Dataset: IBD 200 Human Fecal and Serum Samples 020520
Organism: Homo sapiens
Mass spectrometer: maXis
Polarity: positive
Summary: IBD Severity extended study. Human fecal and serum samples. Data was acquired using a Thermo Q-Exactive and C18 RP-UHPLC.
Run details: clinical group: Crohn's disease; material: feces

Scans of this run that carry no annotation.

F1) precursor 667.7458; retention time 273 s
87.0423 [131]
89.0578 [577]
102.0654 [159]
124.0779 [283]
133.0827 [999]
144.0733 [117]
146.0907 [202]
155.0952 [267]
166.0858 [156]
177.1075 [645]
188.0977 [131]
199.1206 [178]
210.1105 [97]
221.1330 [176]

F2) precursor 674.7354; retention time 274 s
87.0420 [108]
89.0579 [537]
102.0650 [130]
124.0772 [184]
133.0824 [999]
144.0732 [335]
155.0954 [169]
166.0853 [465]
177.1078 [557]
188.0981 [355]
210.1110 [246]
221.1324 [243]
232.1226 [118]
254.1353 [151]

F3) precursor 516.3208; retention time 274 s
73.0261 [123]
80.0528 [141]
89.0575 [712]
102.0649 [311]
124.0777 [331]
133.0825 [999]
144.0732 [281]
146.0901 [153]
155.0948 [126]
166.0850 [212]
177.1079 [523]
188.0988 [151]
210.1109 [89]
221.1316 [168]

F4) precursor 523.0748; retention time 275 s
73.0278 [142]
80.0537 [170]
87.0432 [118]
89.0588 [693]
102.0668 [394]
124.0795 [378]
133.0846 [999]
144.0760 [153]
146.0925 [143]
155.0972 [127]
166.0884 [132]
177.1106 [476]
188.1010 [96]
221.1362 [105]

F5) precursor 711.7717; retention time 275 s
89.0592 [516]
102.0670 [195]
124.0796 [238]
133.0847 [999]
144.0760 [140]
146.0931 [169]
155.0975 [276]
166.0879 [172]
177.1103 [708]
188.1010 [122]
199.1234 [202]
210.1142 [151]
221.1366 [303]
265.1613 [112]

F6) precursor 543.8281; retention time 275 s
73.0277 [122]
80.0538 [152]
87.0438 [104]
89.0589 [634]
102.0669 [341]
124.0796 [360]
133.0847 [999]
144.0762 [198]
146.0925 [207]
155.0976 [140]
166.0886 [179]
177.1106 [485]
188.1010 [140]
221.1360 [139]

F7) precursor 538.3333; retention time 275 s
73.0280 [103]
80.0536 [128]
89.0592 [608]
102.0663 [295]
124.0792 [353]
133.0846 [999]
144.0754 [294]
146.0924 [205]
155.0975 [126]
166.0885 [253]
177.1105 [543]
188.1010 [183]
210.1145 [100]
221.1368 [137]

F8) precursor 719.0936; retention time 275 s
89.0587 [473]
117.0890 [139]
124.0798 [130]
133.0845 [999]
144.0755 [343]
155.0983 [136]
166.0881 [459]
177.1105 [759]
188.1011 [359]
210.1140 [380]
221.1355 [409]
232.1260 [238]
243.1494 [125]
254.1388 [189]

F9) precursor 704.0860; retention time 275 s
89.0587 [437]
124.0800 [202]
131.0699 [101]
133.0846 [999]
144.0758 [353]
146.0930 [133]
155.0976 [100]
166.0884 [381]
177.1107 [588]
188.1016 [327]
199.1252 [114]
210.1147 [230]
221.1362 [350]
254.1408 [114]

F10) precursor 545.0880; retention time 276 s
73.0286 [126]
80.0545 [189]
87.0444 [100]
89.0599 [697]
102.0677 [373]
124.0808 [364]
133.0861 [999]
144.0770 [149]
146.0940 [189]
155.0989 [158]
166.0899 [141]
177.1122 [420]
188.1032 [109]
221.1385 [109]

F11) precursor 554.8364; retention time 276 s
73.0287 [127]
80.0546 [171]
87.0440 [82]
89.0598 [616]
102.0676 [349]
124.0810 [386]
133.0862 [999]
144.0772 [155]
146.0939 [206]
155.0993 [146]
166.0898 [162]
177.1122 [503]
188.1038 [79]
221.1378 [150]

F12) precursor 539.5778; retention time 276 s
73.0287 [113]
80.0547 [145]
89.0603 [710]
102.0680 [378]
124.0810 [339]
133.0861 [999]
144.0771 [410]
146.0941 [233]
155.0991 [181]
166.0903 [247]
177.1123 [600]
188.1036 [177]
199.1261 [104]
221.1382 [185]

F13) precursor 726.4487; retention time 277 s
89.0599 [407]
102.0686 [201]
124.0807 [206]
131.0699 [139]
133.0864 [999]
144.0767 [173]
146.0938 [188]
155.0988 [314]
166.0903 [200]
177.1118 [767]
188.1043 [125]
199.1249 [187]
221.1377 [336]
265.1655 [146]

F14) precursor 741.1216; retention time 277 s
89.0599 [552]
117.0911 [158]
124.0809 [268]
133.0862 [999]
144.0768 [138]
146.0943 [160]
155.0992 [275]
166.0891 [197]
177.1122 [748]
188.1027 [185]
199.1252 [206]
210.1176 [155]
221.1391 [352]
265.1640 [176]

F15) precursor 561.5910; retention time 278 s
80.0547 [124]
87.0445 [88]
89.0606 [633]
102.0684 [333]
124.0815 [348]
133.0869 [999]
144.0780 [326]
146.0945 [199]
155.0997 [157]
166.0913 [288]
177.1133 [555]
188.1042 [183]
210.1182 [108]
221.1404 [127]

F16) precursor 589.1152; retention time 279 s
80.0551 [116]
87.0446 [85]
89.0604 [505]
102.0683 [269]
124.0817 [322]
133.0867 [999]
144.0780 [148]
146.0947 [179]
155.0997 [180]
166.0912 [129]
177.1132 [484]
188.1044 [80]
199.1264 [85]
221.1393 [123]

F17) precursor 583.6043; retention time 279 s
80.0547 [106]
89.0604 [540]
102.0682 [317]
124.0817 [338]
133.0866 [999]
144.0778 [343]
146.0944 [204]
155.1001 [143]
166.0908 [332]
168.1076 [113]
177.1135 [541]
188.1046 [161]
210.1180 [140]
221.1399 [137]

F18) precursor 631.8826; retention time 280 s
80.0572 [114]
87.0468 [106]
89.0626 [525]
102.0710 [270]
124.0847 [347]
133.0902 [999]
144.0816 [116]
146.0983 [202]
155.1040 [216]
166.0952 [129]
177.1178 [583]
188.1091 [104]
199.1313 [111]
221.1453 [195]

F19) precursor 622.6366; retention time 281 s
80.0575 [114]
87.0469 [97]
89.0628 [523]
102.0708 [251]
124.0847 [341]
133.0902 [999]
144.0817 [138]
146.0983 [214]
155.1037 [204]
166.0950 [137]
177.1177 [578]
188.1089 [98]
199.1317 [99]
221.1450 [194]

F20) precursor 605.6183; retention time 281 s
80.0568 [142]
89.0626 [572]
102.0709 [321]
124.0848 [399]
133.0899 [999]
144.0814 [295]
146.0979 [238]
155.1035 [190]
166.0955 [310]
177.1179 [528]
188.1088 [194]
199.1311 [99]
210.1225 [126]
221.1454 [185]

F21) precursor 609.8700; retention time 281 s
73.0309 [86]
80.0572 [114]
87.0465 [105]
89.0626 [597]
102.0707 [324]
124.0844 [374]
133.0903 [999]
144.0817 [99]
146.0982 [206]
155.1040 [176]
166.0956 [94]
168.1124 [75]
177.1174 [466]
221.1453 [137]

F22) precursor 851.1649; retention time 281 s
89.0624 [451]
133.0904 [999]
144.0812 [182]
166.0962 [258]
177.1175 [562]
188.1088 [296]
210.1231 [232]
221.1455 [269]
232.1377 [210]
254.1513 [175]
276.1639 [169]
849.1809 [233]
849.5146 [301]
851.1693 [815]

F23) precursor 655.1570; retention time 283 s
80.0582 [109]
87.0483 [98]
89.0637 [469]
102.0722 [265]
124.0860 [381]
133.0918 [999]
146.1005 [248]
155.1059 [267]
168.1142 [125]
177.1198 [609]
188.1112 [84]
199.1340 [156]
221.1479 [215]
265.1752 [80]

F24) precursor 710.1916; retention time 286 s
87.0490 [106]
89.0647 [432]
102.0730 [245]
124.0877 [339]
131.0776 [78]
133.0931 [999]
146.1020 [250]
155.1077 [265]
168.1161 [129]
177.1219 [640]
199.1365 [166]
221.1501 [249]
243.1646 [85]
265.1772 [101]

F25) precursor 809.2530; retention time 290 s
87.0442 [122]
89.0599 [408]
102.0678 [144]
117.0910 [124]
124.0810 [267]
133.0862 [999]
146.0940 [254]
155.0990 [247]
168.1071 [172]
177.1124 [796]
199.1256 [257]
221.1385 [390]
243.1512 [167]
265.1642 [215]

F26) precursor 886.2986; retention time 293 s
89.0578 [401]
117.0887 [142]
124.0779 [179]
133.0830 [999]
146.0900 [207]
155.0951 [204]
168.1029 [158]
175.0923 [140]
177.1080 [828]
199.1204 [235]
221.1333 [518]
243.1451 [211]
265.1581 [267]
309.1822 [147]

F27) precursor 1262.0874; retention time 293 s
89.0584 [295]
133.0829 [355]
177.1071 [422]
221.1322 [321]
265.1599 [319]
309.1839 [143]
353.2072 [147]
441.2559 [150]
1258.7114 [192]
1259.0424 [192]
1259.3928 [164]
1259.7084 [144]
1260.0320 [611]
1260.3690 [999]

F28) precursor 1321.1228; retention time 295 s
133.0793 [353]
175.0858 [227]
177.1017 [902]
221.1297 [243]
265.1508 [486]
309.1793 [215]
353.1973 [480]
441.2412 [290]
573.3157 [267]
617.3446 [253]
1317.4041 [209]
1318.7003 [484]
1319.0380 [995]
1319.3732 [999]

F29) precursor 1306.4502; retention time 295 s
89.0549 [234]
133.0799 [604]
177.1038 [675]
221.1259 [270]
265.1532 [281]
276.1382 [250]
397.2278 [254]
529.2939 [250]
573.3143 [237]
617.3408 [323]
1303.0343 [267]
1304.0315 [321]
1304.3579 [665]
1304.6959 [999]

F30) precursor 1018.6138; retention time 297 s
89.0569 [521]
117.0879 [154]
133.0819 [964]
177.1073 [999]
190.1138 [196]
199.1191 [144]
221.1326 [406]
232.1203 [170]
243.1416 [361]
254.1350 [182]
265.1548 [284]
309.1802 [360]
353.2080 [159]
397.2259 [141]

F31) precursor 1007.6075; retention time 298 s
89.0569 [675]
117.0880 [234]
131.0647 [170]
133.0814 [999]
155.0956 [192]
175.0895 [174]
177.1078 [730]
199.1200 [279]
210.1139 [214]
221.1313 [734]
243.1436 [331]
254.1316 [179]
265.1559 [409]
309.1795 [236]

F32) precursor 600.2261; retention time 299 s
80.0532 [148]
87.0428 [121]
89.0583 [580]
102.0658 [370]
124.0787 [495]
133.0838 [999]
144.0749 [189]
146.0913 [260]
155.0964 [162]
166.0872 [168]
168.1036 [139]
177.1093 [563]
188.1002 [122]
221.1337 [157]

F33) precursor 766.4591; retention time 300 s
89.0606 [401]
102.0680 [209]
124.0815 [254]
133.0869 [999]
144.0771 [229]
146.0952 [193]
155.0993 [183]
166.0915 [218]
177.1135 [534]
188.1049 [219]
199.1255 [206]
210.1171 [223]
221.1377 [324]
232.1297 [170]

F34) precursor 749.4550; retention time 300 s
89.0604 [493]
102.0686 [236]
124.0822 [282]
133.0867 [999]
144.0774 [178]
146.0947 [269]
155.0988 [223]
166.0916 [240]
177.1129 [603]
188.1051 [251]
210.1191 [160]
221.1393 [211]
254.1434 [160]
265.1623 [122]

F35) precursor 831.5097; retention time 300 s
87.0440 [211]
89.0601 [640]
102.0681 [167]
117.0921 [241]
124.0827 [355]
133.0870 [999]
146.0958 [262]
155.1006 [282]
166.0929 [277]
168.1084 [284]
177.1125 [976]
221.1385 [405]
243.1548 [203]
265.1659 [345]

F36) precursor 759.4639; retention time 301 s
89.0607 [480]
102.0680 [317]
124.0814 [344]
133.0865 [999]
144.0783 [187]
146.0948 [293]
155.1006 [238]
166.0910 [276]
168.1078 [178]
177.1128 [750]
188.1052 [213]
199.1268 [167]
210.1160 [194]
221.1382 [324]

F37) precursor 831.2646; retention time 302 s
87.0445 [232]
89.0599 [518]
117.0928 [247]
124.0813 [273]
133.0863 [999]
146.0946 [313]
155.0990 [186]
166.0929 [235]
168.1063 [219]
175.0974 [170]
177.1121 [819]
190.1224 [167]
199.1262 [268]
221.1367 [314]

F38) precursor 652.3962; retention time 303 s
89.0600 [546]
102.0677 [381]
124.0810 [435]
133.0860 [999]
144.0768 [270]
146.0939 [289]
155.0992 [162]
166.0902 [229]
168.1071 [124]
177.1119 [660]
188.1027 [224]
199.1241 [146]
221.1372 [237]
232.1286 [129]

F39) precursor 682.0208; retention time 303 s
80.0543 [138]
89.0598 [508]
102.0676 [290]
124.0807 [444]
133.0861 [999]
144.0771 [146]
146.0941 [303]
155.0989 [193]
166.0895 [171]
168.1072 [167]
177.1122 [589]
188.1024 [158]
199.1253 [142]
221.1380 [227]

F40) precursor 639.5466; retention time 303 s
80.0546 [125]
87.0440 [116]
89.0598 [556]
102.0679 [321]
124.0808 [463]
133.0861 [999]
144.0770 [201]
146.0938 [281]
155.0995 [170]
166.0900 [214]
168.1069 [128]
177.1118 [563]
188.1025 [191]
221.1374 [179]

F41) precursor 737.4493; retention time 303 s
89.0599 [426]
102.0682 [186]
124.0811 [260]
133.0858 [999]
144.0774 [235]
146.0944 [263]
166.0902 [262]
168.1076 [153]
177.1122 [766]
188.1041 [291]
199.1254 [168]
210.1144 [238]
221.1390 [279]
232.1304 [169]

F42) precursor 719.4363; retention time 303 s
89.0599 [420]
102.0677 [269]
124.0809 [375]
133.0858 [999]
144.0770 [162]
146.0937 [289]
155.0988 [149]
166.0901 [213]
168.1074 [154]
177.1126 [531]
188.1038 [156]
199.1243 [142]
221.1381 [260]
232.1289 [120]

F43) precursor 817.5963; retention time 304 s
89.0601 [433]
102.0686 [121]
124.0809 [264]
133.0855 [453]
144.0779 [76]
146.0938 [117]
166.0902 [74]
177.1129 [267]
221.1380 [111]
337.2516 [100]
355.2612 [840]
356.2658 [234]
373.2722 [999]
374.2748 [309]

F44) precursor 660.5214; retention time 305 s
73.0285 [221]
80.0545 [188]
87.0439 [170]
89.0596 [714]
102.0677 [359]
124.0804 [367]
133.0862 [999]
144.0768 [175]
146.0937 [195]
166.0901 [165]
177.1120 [402]
188.1037 [136]
210.1169 [71]
221.1393 [92]

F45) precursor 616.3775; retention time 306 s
73.0290 [122]
87.0451 [130]
89.0603 [540]
102.0679 [414]
124.0812 [490]
133.0869 [999]
144.0775 [224]
146.0953 [229]
155.1004 [156]
166.0906 [214]
168.1074 [129]
177.1135 [593]
188.1041 [178]
221.1394 [157]

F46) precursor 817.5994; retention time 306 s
89.0598 [599]
102.0679 [226]
124.0822 [371]
133.0862 [999]
146.0949 [326]
155.1013 [218]
166.0912 [230]
168.1076 [270]
177.1134 [877]
190.1242 [200]
199.1277 [235]
221.1400 [366]
254.1439 [248]
265.1643 [290]

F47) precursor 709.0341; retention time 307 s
87.0452 [97]
89.0599 [389]
102.0682 [225]
124.0812 [420]
133.0871 [999]
144.0779 [172]
146.0949 [200]
155.1004 [159]
166.0921 [213]
168.1071 [184]
177.1128 [578]
188.1042 [176]
199.1247 [98]
221.1401 [196]

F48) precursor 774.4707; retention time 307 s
89.0609 [325]
102.0679 [157]
124.0814 [388]
133.0872 [999]
146.0936 [204]
155.1000 [212]
166.0909 [170]
168.1061 [167]
177.1142 [618]
188.1046 [290]
199.1247 [263]
210.1177 [147]
221.1402 [290]
232.1318 [176]

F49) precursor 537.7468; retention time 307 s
73.0283 [180]
80.0543 [249]
87.0450 [103]
89.0606 [555]
102.0680 [430]
124.0807 [420]
133.0865 [999]
144.0767 [116]
146.0941 [218]
155.1004 [145]
166.0902 [170]
168.1078 [164]
177.1129 [432]
221.1384 [161]

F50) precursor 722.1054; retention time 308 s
87.0444 [112]
89.0605 [446]
102.0680 [326]
124.0817 [507]
133.0863 [999]
144.0783 [118]
146.0954 [200]
155.0991 [198]
166.0913 [195]
177.1136 [717]
188.1039 [198]
210.1175 [116]
221.1394 [272]
254.1411 [120]

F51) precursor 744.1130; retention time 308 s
89.0609 [430]
102.0684 [296]
124.0811 [341]
133.0866 [999]
144.0787 [149]
146.0963 [352]
155.0995 [265]
166.0910 [160]
168.1074 [191]
177.1122 [738]
188.1043 [192]
199.1263 [150]
210.1164 [214]
221.1396 [249]

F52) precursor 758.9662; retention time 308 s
89.0603 [584]
102.0687 [229]
117.0920 [255]
124.0813 [363]
133.0871 [999]
144.0776 [236]
146.0943 [308]
166.0914 [190]
177.1126 [602]
188.1039 [257]
199.1271 [171]
210.1171 [239]
221.1400 [262]
232.1282 [159]

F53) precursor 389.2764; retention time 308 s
95.0860 [431]
119.0859 [480]
133.1014 [609]
143.0862 [512]
145.1016 [535]
157.1024 [682]
159.1181 [508]
183.1181 [491]
197.1333 [550]
211.1486 [431]
227.1438 [438]
317.2269 [464]
335.2371 [961]
353.2478 [999]

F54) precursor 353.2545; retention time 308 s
143.0872 [876]
145.1018 [999]
157.1019 [835]
169.1023 [548]
170.1089 [524]
171.1178 [382]
183.1179 [727]
185.1336 [462]
196.1265 [487]
209.1337 [714]
225.1647 [609]
227.1425 [431]
235.1495 [724]
297.1855 [408]

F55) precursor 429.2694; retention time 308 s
119.0889 [135]
145.1020 [186]
197.1319 [142]
223.1500 [138]
225.1649 [147]
227.1444 [144]
317.2337 [139]
335.2398 [538]
353.2497 [571]
354.2513 [274]
371.2574 [197]
409.2043 [606]
410.2066 [200]
427.2169 [999]

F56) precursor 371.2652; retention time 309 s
107.0861 [440]
119.0862 [685]
131.0856 [546]
133.1021 [558]
143.0852 [658]
145.1025 [509]
147.1178 [426]
157.1022 [548]
159.1180 [517]
171.1179 [633]
185.1324 [629]
197.1331 [718]
335.2358 [669]
353.2484 [999]

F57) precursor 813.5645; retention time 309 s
133.0866 [44]
245.1544 [64]
271.1704 [125]
335.2390 [244]
336.2397 [67]
353.2480 [999]
354.2517 [280]
355.2604 [74]
371.2599 [507]
372.2627 [117]
373.2670 [41]
389.2689 [707]
390.2717 [169]

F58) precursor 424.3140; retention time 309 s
199.1499 [141]
209.1335 [151]
225.1682 [150]
227.1431 [167]
245.1520 [167]
271.1723 [249]
297.1833 [159]
317.2258 [355]
335.2372 [540]
336.2388 [133]
353.2483 [999]
354.2501 [257]
371.2578 [272]
409.2039 [215]

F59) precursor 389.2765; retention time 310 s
95.0860 [544]
105.0706 [556]
119.0861 [490]
133.1019 [541]
143.0865 [511]
145.1019 [554]
157.1025 [650]
159.1178 [488]
183.1183 [552]
197.1334 [571]
209.1335 [574]
227.1437 [526]
335.2379 [999]
353.2487 [853]

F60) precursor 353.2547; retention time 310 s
143.0865 [999]
145.1013 [818]
155.0871 [296]
157.1023 [693]
169.1019 [547]
170.1089 [430]
171.1171 [505]
183.1174 [611]
185.1332 [419]
209.1326 [499]
225.1642 [378]
227.1429 [297]
235.1496 [572]
253.1592 [342]

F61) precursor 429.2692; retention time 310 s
111.0805 [246]
133.1031 [228]
147.1182 [251]
157.1034 [259]
227.1404 [233]
228.1431 [188]
286.1896 [180]
293.1933 [183]
335.2360 [492]
336.2374 [188]
353.2477 [630]
354.2488 [335]
409.2035 [426]
427.2165 [999]

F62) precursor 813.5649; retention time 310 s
89.0604 [46]
133.0867 [99]
177.1144 [58]
271.1699 [107]
335.2370 [254]
353.2486 [999]
354.2527 [264]
355.2574 [45]
371.2595 [456]
372.2614 [174]
389.2700 [685]
390.2730 [220]
407.2793 [183]
408.2826 [59]

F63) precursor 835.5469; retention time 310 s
427.2453 [76]
429.2621 [999]
430.2643 [215]
431.2667 [64]
447.2732 [105]

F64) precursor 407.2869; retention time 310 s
143.0870 [264]
145.1014 [398]
147.1173 [259]
159.1198 [295]
171.1181 [303]
185.1327 [297]
197.1322 [306]
199.1493 [372]
213.1646 [533]
243.1398 [752]
307.2428 [735]
335.2388 [556]
353.2491 [999]
354.2507 [336]

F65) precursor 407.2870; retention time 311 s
107.0865 [231]
121.1015 [322]
145.1028 [241]
147.1163 [370]
157.1021 [260]
159.1193 [287]
197.1326 [248]
213.1644 [459]
243.1385 [893]
307.2418 [837]
308.2493 [372]
335.2393 [342]
353.2462 [999]
354.2518 [237]

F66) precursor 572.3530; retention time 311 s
80.0551 [233]
87.0445 [145]
89.0601 [730]
102.0680 [450]
124.0818 [401]
133.0872 [999]
144.0764 [207]
146.0939 [292]
155.1015 [145]
166.0904 [280]
177.1133 [583]
188.1027 [146]
210.1164 [164]
221.1420 [117]

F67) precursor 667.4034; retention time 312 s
87.0445 [141]
89.0604 [508]
102.0686 [361]
124.0819 [551]
133.0866 [999]
144.0773 [236]
146.0942 [296]
155.0999 [167]
166.0893 [191]
168.1083 [150]
177.1130 [732]
188.1051 [208]
210.1179 [166]
221.1411 [217]

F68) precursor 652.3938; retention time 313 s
89.0603 [466]
102.0687 [246]
124.0818 [318]
133.0868 [999]
144.0777 [238]
146.0939 [240]
166.0903 [189]
168.1087 [140]
177.1133 [431]
188.1046 [212]
210.1158 [103]
221.1393 [178]
232.1306 [139]
254.1445 [112]

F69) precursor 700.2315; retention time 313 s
73.0281 [133]
80.0562 [125]
87.0444 [204]
89.0600 [800]
102.0687 [589]
117.0923 [119]
124.0811 [553]
133.0872 [999]
144.0786 [347]
146.0951 [180]
166.0910 [324]
177.1135 [469]
188.1056 [172]
221.1382 [148]

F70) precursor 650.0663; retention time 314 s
89.0608 [580]
102.0686 [395]
124.0814 [509]
133.0873 [999]
144.0781 [287]
146.0954 [365]
155.0997 [383]
166.0913 [242]
168.1068 [207]
177.1131 [735]
188.1051 [230]
210.1182 [254]
221.1407 [334]
232.1296 [280]

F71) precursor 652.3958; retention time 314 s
80.0553 [120]
89.0602 [393]
102.0684 [275]
124.0814 [391]
133.0869 [999]
144.0774 [212]
146.0943 [338]
155.1000 [123]
166.0910 [299]
177.1133 [406]
188.1037 [150]
210.1171 [178]
221.1387 [210]
232.1305 [135]

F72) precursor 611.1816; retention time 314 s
80.0552 [203]
89.0606 [452]
102.0675 [335]
124.0813 [449]
133.0868 [999]
144.0774 [271]
146.0952 [224]
155.0997 [190]
166.0905 [242]
177.1132 [642]
188.1038 [143]
210.1182 [181]
221.1385 [196]
232.1288 [133]

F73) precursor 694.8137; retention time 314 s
89.0603 [416]
102.0690 [268]
124.0814 [335]
133.0870 [999]
144.0788 [201]
146.0947 [283]
155.1005 [258]
166.0913 [282]
168.1090 [271]
177.1128 [753]
188.1052 [220]
190.1210 [187]
221.1390 [290]
254.1413 [191]

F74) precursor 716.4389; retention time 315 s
73.0291 [111]
80.0551 [123]
87.0459 [155]
89.0612 [568]
102.0679 [174]
124.0811 [304]
133.0873 [999]
144.0773 [143]
146.0964 [158]
166.0900 [241]
177.1132 [335]
188.1024 [155]
210.1162 [187]
221.1365 [200]

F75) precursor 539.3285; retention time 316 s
73.0275 [160]
89.0597 [467]
102.0680 [491]
124.0807 [386]
133.0871 [999]
134.0861 [130]
144.0774 [375]
146.0949 [291]
155.0992 [137]
166.0911 [226]
177.1131 [825]
210.1198 [103]
504.3074 [162]
526.2892 [113]

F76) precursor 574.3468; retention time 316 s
80.0551 [175]
87.0447 [172]
89.0602 [669]
102.0677 [417]
124.0813 [415]
133.0862 [999]
144.0778 [194]
146.0958 [220]
155.1003 [179]
166.0902 [220]
177.1132 [573]
188.1040 [149]
210.1163 [197]
254.1432 [142]

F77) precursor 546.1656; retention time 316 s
73.0290 [226]
80.0549 [340]
87.0465 [225]
89.0612 [694]
102.0681 [730]
124.0824 [765]
133.0868 [999]
144.0775 [523]
146.0951 [276]
166.0912 [419]
168.1107 [223]
177.1121 [592]
188.1039 [217]
221.1395 [231]

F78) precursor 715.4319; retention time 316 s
89.0605 [601]
102.0690 [179]
124.0806 [318]
133.0866 [999]
155.1015 [420]
166.0903 [275]
168.1056 [196]
177.1127 [765]
188.1043 [232]
210.1174 [267]
221.1403 [455]
232.1262 [109]
254.1467 [115]
265.1618 [184]

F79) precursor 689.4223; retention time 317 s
80.0556 [146]
89.0604 [422]
102.0691 [197]
124.0813 [500]
133.0867 [999]
134.0898 [166]
144.0771 [294]
146.0943 [414]
155.0998 [171]
166.0909 [311]
168.1081 [181]
177.1139 [623]
188.1040 [337]
221.1393 [392]

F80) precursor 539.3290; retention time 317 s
73.0280 [103]
87.0438 [96]
89.0598 [551]
102.0683 [539]
124.0808 [425]
133.0869 [999]
146.0962 [174]
166.0913 [123]
177.1132 [315]
188.1048 [173]
221.1386 [263]
254.1445 [91]
309.1718 [98]
504.3159 [108]

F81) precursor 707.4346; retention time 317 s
87.0446 [126]
89.0608 [443]
102.0673 [206]
124.0821 [378]
133.0867 [999]
146.0947 [185]
166.0937 [196]
177.1120 [605]
199.1265 [139]
210.1158 [140]
221.1393 [282]
232.1321 [224]
243.1512 [132]
254.1410 [162]

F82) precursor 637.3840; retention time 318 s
80.0551 [193]
89.0609 [417]
102.0684 [347]
124.0820 [360]
133.0869 [999]
144.0778 [217]
146.0944 [286]
166.0910 [324]
168.1082 [145]
177.1130 [633]
188.1031 [202]
210.1186 [184]
221.1405 [120]
254.1441 [120]

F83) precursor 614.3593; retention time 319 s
73.0289 [107]
80.0551 [167]
89.0604 [532]
102.0684 [420]
124.0818 [354]
133.0871 [999]
144.0772 [285]
146.0936 [192]
155.1000 [154]
166.0915 [221]
177.1132 [467]
210.1183 [216]
221.1408 [146]
232.1319 [173]

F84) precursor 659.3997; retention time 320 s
87.0445 [174]
89.0608 [271]
102.0685 [247]
124.0812 [311]
133.0868 [999]
144.0781 [290]
146.0952 [200]
155.0999 [219]
166.0920 [218]
177.1135 [424]
188.1040 [177]
199.1256 [161]
210.1185 [190]
221.1402 [317]

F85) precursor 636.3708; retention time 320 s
87.0453 [186]
89.0601 [477]
102.0683 [313]
124.0810 [290]
133.0866 [999]
144.0782 [212]
146.0952 [319]
155.0999 [133]
166.0915 [321]
168.1077 [149]
177.1130 [548]
199.1245 [129]
221.1404 [149]
232.1309 [177]

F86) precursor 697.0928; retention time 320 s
80.0555 [144]
89.0601 [702]
102.0680 [347]
124.0808 [293]
133.0871 [999]
144.0772 [154]
146.0944 [391]
155.0999 [259]
166.0901 [176]
177.1135 [767]
188.1069 [347]
210.1147 [193]
221.1393 [329]
232.1313 [274]

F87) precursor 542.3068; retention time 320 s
80.0557 [94]
89.0610 [497]
102.0682 [356]
124.0822 [262]
133.0869 [999]
144.0765 [198]
146.0952 [171]
155.0998 [104]
166.0909 [164]
168.1062 [128]
177.1129 [471]
188.1040 [205]
221.1395 [120]
235.7954 [94]

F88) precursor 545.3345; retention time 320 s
73.0298 [132]
87.0453 [136]
89.0601 [660]
102.0682 [380]
124.0819 [575]
133.0873 [999]
137.0635 [122]
144.0791 [216]
146.0933 [145]
166.0916 [168]
168.1083 [144]
177.1134 [646]
188.1019 [194]
210.1187 [156]

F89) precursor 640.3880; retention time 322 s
80.0547 [168]
89.0605 [509]
102.0681 [406]
124.0820 [507]
131.0726 [177]
133.0871 [999]
144.0776 [369]
146.0947 [368]
155.0987 [184]
166.0908 [315]
177.1138 [599]
188.1061 [177]
221.1408 [244]
232.1318 [188]

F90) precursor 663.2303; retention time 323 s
89.0604 [584]
102.0681 [322]
124.0813 [450]
133.0877 [999]
144.0777 [262]
146.0946 [279]
166.0909 [262]
177.1141 [756]
188.1033 [158]
221.1393 [277]
232.1315 [154]
254.1441 [149]
265.1515 [175]
279.8190 [158]

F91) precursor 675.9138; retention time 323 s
89.0605 [501]
102.0693 [204]
124.0823 [605]
131.0710 [183]
133.0864 [999]
144.0777 [344]
146.0939 [392]
155.0987 [248]
166.0912 [474]
177.1127 [776]
188.1054 [470]
210.1180 [225]
221.1397 [453]
254.1444 [175]
